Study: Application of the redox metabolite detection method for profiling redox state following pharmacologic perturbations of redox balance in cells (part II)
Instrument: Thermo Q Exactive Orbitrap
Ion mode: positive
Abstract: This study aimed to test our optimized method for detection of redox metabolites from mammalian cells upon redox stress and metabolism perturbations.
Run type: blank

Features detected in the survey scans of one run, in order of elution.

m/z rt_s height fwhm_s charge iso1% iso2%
155.070 1006 2.3e4 11 - - -
351.937 1006 2.2e4 11 - - -
337.933 1008 3.7e4 9 - - -
187.133 1008 3.2e4 31 - - -
227.164 1008 3.1e4 9 - - -
158.118 1008 2.7e4 9 - - -
262.143 1008 2.5e4 13 - - -
240.924 1010 4.0e4 13 - - -
227.175 1010 4.0e4 50 - - -
294.227 1010 3.8e4 74 - - -
338.907 1010 3.8e4 11 - - -
159.065 1010 2.8e4 24 - - -
111.117 1010 2.5e4 24 - - -
322.905 1010 2.5e4 15 - - -
157.979 1012 3.6e4 33 - - -
74.060 1012 3.3e4 9 - - -
396.929 1012 3.1e4 20 - - -
86.060 1015 4.3e4 66 - - -
760.219 1015 4.1e4 22 - - -
291.639 1015 4.0e4 18 - - -
168.123 1015 3.9e4 74 - - -
365.207 1015 3.8e4 11 - - -
135.080 1015 3.2e4 15 - - -
252.003 1015 3.1e4 9 - - -
223.096 1015 2.9e4 24 - - -
374.903 1015 2.9e4 9 - - -
140.107 1015 2.7e4 13 - - -
124.041 1015 2.7e4 20 - - -
177.958 1015 2.7e4 15 - - -
279.180 1015 2.5e4 22 - - -
223.169 1015 2.3e4 13 - - -
127.112 1015 2.2e4 11 - - -
88.112 1017 3.6e4 15 - - -
316.188 1017 3.3e4 20 - - -
183.138 1017 3.2e4 13 - - -
232.169 1017 3.1e4 11 - - -
157.086 1017 2.8e4 11 - - -
282.925 1017 2.4e4 11 - - -
149.096 1017 2.3e4 11 - - -
251.046 1019 3.2e4 110 - - -
